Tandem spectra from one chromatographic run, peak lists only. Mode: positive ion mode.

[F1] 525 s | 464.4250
- 464.4248 (1.000)
- 405.2951 (0.009)
- 227.2007 (0.020)
- 123.1170 (0.012)
- 95.0855 (0.016)
- 81.0700 (0.016)
- 67.0545 (0.010)

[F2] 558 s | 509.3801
- 509.3819 (1.000)
- 394.0730 (0.037)
- 324.1456 (0.039)
- 73.0647 (0.074)
- 59.0496 (0.038)

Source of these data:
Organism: Homo sapiens
Mass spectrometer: Q Exactive
Study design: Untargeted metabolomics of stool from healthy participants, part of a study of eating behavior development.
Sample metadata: method: C18 RP-UHPLC, Q Exactive, positive mode; material: stool; extract: ethanol-water (9:1); clinical group: healthy
Title: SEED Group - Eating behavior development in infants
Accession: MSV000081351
